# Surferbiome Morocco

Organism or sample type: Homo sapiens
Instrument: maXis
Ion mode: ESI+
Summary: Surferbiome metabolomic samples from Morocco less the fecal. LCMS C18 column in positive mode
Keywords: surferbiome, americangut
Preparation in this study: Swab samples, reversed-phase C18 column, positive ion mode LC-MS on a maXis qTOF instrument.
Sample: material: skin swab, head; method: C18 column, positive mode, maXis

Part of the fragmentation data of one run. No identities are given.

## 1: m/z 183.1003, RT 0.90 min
strong (>30%): 141.9574 183.1000
medium (5-30%): 109.0643 123.0820 125.0631 136.1153 142.9647 159.9681 165.0888 167.1139

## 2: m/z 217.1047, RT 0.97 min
strong (>30%): 99.0437 105.0325 140.0772 145.0999 152.0709 168.1131 183.1015 196.0709 201.1172 217.1060

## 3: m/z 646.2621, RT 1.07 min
strong (>30%): 149.0595 315.1248 337.1044
medium (5-30%): 79.9557 316.1263 335.1821 439.1302 485.0660 520.9321 539.1232

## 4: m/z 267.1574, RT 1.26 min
strong (>30%): 82.0707 95.0818 129.0973 149.0899 195.0505 209.1157 219.1479 227.0217 232.1118 251.1964

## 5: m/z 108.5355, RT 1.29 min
strong (>30%): 97.5164 98.5101

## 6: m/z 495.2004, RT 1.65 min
strong (>30%): 337.1056
medium (5-30%): 133.0479 156.1004 200.0743 227.0907 311.1157 337.1569 338.1100 347.1287 432.6521

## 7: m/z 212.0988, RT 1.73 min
strong (>30%): 105.0309 149.0592 150.0639
medium (5-30%): 98.0609 99.0418 107.0352 165.0497 171.0798 171.0981 173.0878

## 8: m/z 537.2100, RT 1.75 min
strong (>30%): 337.1042 338.1063
medium (5-30%): 221.0771 223.0944 225.1108 339.1100 366.1394 383.1405 401.0056 535.1987

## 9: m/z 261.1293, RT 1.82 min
strong (>30%): 261.1297
medium (5-30%): 116.0764 125.0926 144.1031 175.0443 203.1283 206.0912 245.0654 245.1463 257.9840

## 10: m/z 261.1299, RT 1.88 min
strong (>30%): 261.1322
medium (5-30%): 144.1006 161.9156 165.0878 207.1054 214.1737 225.1028 227.1749 231.0832 238.1348

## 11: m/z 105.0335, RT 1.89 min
strong (>30%): 104.1061 105.0342 105.0656
medium (5-30%): 104.1366

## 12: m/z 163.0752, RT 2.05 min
strong (>30%): 90.0501 105.0333 106.0326 137.0631 163.0742
medium (5-30%): 84.9628 113.1184 139.9818 146.8169 155.0341

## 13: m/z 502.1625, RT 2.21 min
strong (>30%): 502.1602
medium (5-30%): 157.0730 178.0315 189.1436 236.0860 275.0688 275.0898 292.1229 460.7691 471.1058

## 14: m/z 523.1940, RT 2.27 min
strong (>30%): 337.1051 338.1070
medium (5-30%): 188.1005 195.1015 209.0795 209.1530 213.1088 337.1583 339.1499 521.2535

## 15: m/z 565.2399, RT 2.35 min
strong (>30%): 251.1261
medium (5-30%): 167.0719 201.0539 217.0878 252.1300 261.0325 337.1081 338.1161 383.1497 445.1705

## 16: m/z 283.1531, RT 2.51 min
strong (>30%): 283.1511
medium (5-30%): 206.0696 212.0685 226.1419 236.0809 247.1304 265.1415 265.2503 267.1216 281.1375

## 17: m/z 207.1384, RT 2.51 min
strong (>30%): 97.9920 117.0744 123.0807 137.8766 149.0960 153.1046 171.0993 179.0647 186.0640 207.1358

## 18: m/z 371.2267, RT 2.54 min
strong (>30%): 127.0837 133.0871 177.1138 179.0807 229.1111 241.0734 251.1679 277.1527 282.1257 369.1968

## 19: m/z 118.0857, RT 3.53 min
strong (>30%): 118.0861
medium (5-30%): 82.0113 86.9125 89.9653

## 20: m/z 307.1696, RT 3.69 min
strong (>30%): 107.0486 131.0485 307.1680
medium (5-30%): 121.0659 132.0511 133.0614 141.0930 157.0630 173.0960 273.1850

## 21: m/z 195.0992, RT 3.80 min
strong (>30%): 195.0981
medium (5-30%): 103.0197 131.0629 135.0804 137.1003 147.0747 149.0583 175.0520 177.1280 185.0836

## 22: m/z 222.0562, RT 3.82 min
strong (>30%): 202.0981 222.0548
medium (5-30%): 104.0757 127.1240 141.0953 163.1143 165.0546 193.1533 195.1282 206.1652

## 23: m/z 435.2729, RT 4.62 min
strong (>30%): 435.2714
medium (5-30%): 132.1289 145.1023 155.1110 181.1243 227.1261 245.1425 399.2358 417.2644 433.2510

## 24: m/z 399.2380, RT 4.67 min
strong (>30%): 183.1361 211.1300 227.1281 329.2085 397.2604 399.2368
medium (5-30%): 109.0949 197.0208 290.1416 346.2186

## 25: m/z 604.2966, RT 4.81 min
strong (>30%): 169.1035 227.1427 287.1651 349.1933 467.2352 527.2513 528.2487 571.3569 587.3799 601.3281

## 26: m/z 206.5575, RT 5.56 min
strong (>30%): 105.0336 106.0381 148.0842 160.9905 178.9988 195.0512 197.0092 204.0565
medium (5-30%): 165.1389 203.0629

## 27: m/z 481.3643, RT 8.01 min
strong (>30%): 481.3653
medium (5-30%): 416.3619 439.3153 464.3463 479.3473
weak (<5%): 141.1682 263.1720 441.6574 447.2984 463.4062

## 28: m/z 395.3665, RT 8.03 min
strong (>30%): 159.1152 395.3669
medium (5-30%): 139.0809 145.1003 199.1496 227.1831 377.3230 378.3292 393.2886 393.3474

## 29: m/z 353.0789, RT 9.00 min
strong (>30%): 351.2136 351.3562
medium (5-30%): 87.0421 111.1164 115.1079 149.0847 184.8994 220.1343 283.1443 334.3078

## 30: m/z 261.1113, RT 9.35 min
strong (>30%): 261.1118
medium (5-30%): 90.9758 123.9389 125.0290 157.0802 160.1219 166.0981 186.0936 226.1506 243.1734

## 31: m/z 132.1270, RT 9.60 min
strong (>30%): 86.1119 132.1258
medium (5-30%): 87.1147 108.0430 111.0398 124.0688

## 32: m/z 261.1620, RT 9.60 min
strong (>30%): 261.1654
medium (5-30%): 90.9934 107.9872 151.1009 200.1853 201.1541 218.1781 221.1925 225.1604 225.1962

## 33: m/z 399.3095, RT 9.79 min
strong (>30%): 399.3091
medium (5-30%): 125.0967 157.1075 327.1868 352.3669 363.1729 369.4467 383.2833 397.2474 397.2910

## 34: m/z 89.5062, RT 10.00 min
strong (>30%): 87.0038
medium (5-30%): 77.9987 79.0170 86.0054 88.0041
weak (<5%): 78.9960 82.9952 87.0247 87.1201
